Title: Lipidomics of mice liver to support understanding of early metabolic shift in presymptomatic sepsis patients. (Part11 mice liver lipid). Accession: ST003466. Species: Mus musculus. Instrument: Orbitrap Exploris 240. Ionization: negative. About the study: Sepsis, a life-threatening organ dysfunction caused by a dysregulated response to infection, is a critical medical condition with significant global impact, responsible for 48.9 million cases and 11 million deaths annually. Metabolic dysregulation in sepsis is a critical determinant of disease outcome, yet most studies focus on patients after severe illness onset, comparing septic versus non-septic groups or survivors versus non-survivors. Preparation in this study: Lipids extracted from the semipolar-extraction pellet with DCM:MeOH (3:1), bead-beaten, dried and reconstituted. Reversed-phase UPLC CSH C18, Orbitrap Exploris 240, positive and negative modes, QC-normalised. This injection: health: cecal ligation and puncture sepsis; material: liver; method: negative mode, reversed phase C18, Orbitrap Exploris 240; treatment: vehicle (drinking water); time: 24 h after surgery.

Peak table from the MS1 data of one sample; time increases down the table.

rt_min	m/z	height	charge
7.43	288.936	1.5e5	-
7.43	254.957	1.2e5	-
7.43	494.106	1.0e5	-
7.43	507.294	6.9e4	-
7.43	347.020	6.5e4	-
7.45	252.997	2.4e5	-
7.45	986.468	2.4e5	1
7.45	988.548	2.2e5	1
7.45	904.539	1.4e5	1
7.45	900.494	1.3e5	1
7.45	1051.524	1.0e5	-
7.45	1118.507	1.0e5	1
7.45	848.482	1.0e5	-
7.45	966.554	8.9e4	-
7.45	972.498	8.5e4	-
7.45	920.493	8.1e4	-
7.45	211.949	7.2e4	-
7.45	467.190	6.5e4	-
7.45	543.224	6.4e4	-
7.46	902.504	1.2e5	-
7.46	886.490	1.0e5	-
7.46	992.476	9.2e4	-
7.47	231.932	3.6e5	-
7.47	896.185	3.2e5	1
7.47	512.166	2.9e5	-
7.47	221.842	2.9e5	-
7.47	903.151	2.5e5	1
7.47	922.073	2.4e5	-
7.47	924.071	2.3e5	-
7.47	502.138	2.3e5	1
7.47	313.968	1.3e5	-
7.47	271.921	1.3e5	-
7.47	261.892	1.3e5	-
7.47	257.819	1.2e5	-
7.47	318.937	1.1e5	-
7.47	274.960	9.8e4	-
7.47	365.884	7.6e4	-
7.47	255.822	7.2e4	-
7.47	894.163	6.3e4	-
7.48	864.574	3.9e5	-
7.48	229.874	2.8e5	-
7.48	749.581	2.7e5	1
7.48	894.481	2.6e5	1
7.48	1050.521	2.5e5	-
7.48	229.920	2.3e5	-
7.48	239.903	1.8e5	-
7.48	231.917	1.6e5	-
7.48	869.565	1.4e5	-
7.48	522.195	1.4e5	-
7.48	323.997	9.1e4	-
7.48	963.475	8.5e4	-
7.48	860.186	8.3e4	-
7.48	859.186	8.1e4	-
7.48	299.919	7.3e4	-
7.48	1014.549	7.3e4	-
7.48	929.539	6.3e4	-
7.49	648.482	3.9e5	1
7.49	983.536	2.6e5	-
7.49	792.143	2.5e5	1
7.49	816.179	2.4e5	-
7.49	842.547	2.4e5	-
7.49	570.465	2.2e5	-
7.49	203.074	1.9e5	-
7.49	833.513	1.8e5	-
7.49	597.484	1.4e5	-
7.49	1054.455	1.2e5	-
7.49	1048.438	1.1e5	-
7.49	872.486	1.0e5	-
7.49	815.504	1.0e5	-
7.49	903.506	9.5e4	-
7.49	931.151	7.1e4	-
7.50	653.089	1.2e5	-
7.50	873.494	1.2e5	-
7.51	865.579	2.2e5	-
7.51	1130.464	1.2e5	-
7.51	893.164	8.3e4	-
7.51	1004.523	7.7e4	-
7.52	815.178	3.4e5	-
7.52	950.493	2.4e5	1
7.52	926.502	1.2e5	-
7.52	789.575	1.1e5	-
7.52	571.469	8.4e4	-
7.53	937.543	1.1e5	-
7.54	203.087	3.7e5	-
7.54	655.067	1.4e5	-
7.55	1007.536	3.0e5	-
7.55	993.487	3.0e5	1
7.55	991.485	1.2e5	-
7.55	685.150	1.1e5	-
7.55	870.492	1.1e5	-
7.57	206.979	1.1e5	-
7.57	200.637	9.8e4	-
7.57	947.496	6.7e4	-
7.58	916.539	3.7e5	-
7.58	936.539	2.8e5	-
7.58	742.540	2.7e5	1
7.58	989.493	1.5e5	-
7.58	807.192	1.2e5	-
7.58	227.495	8.1e4	-
7.59	200.643	1.7e5	-
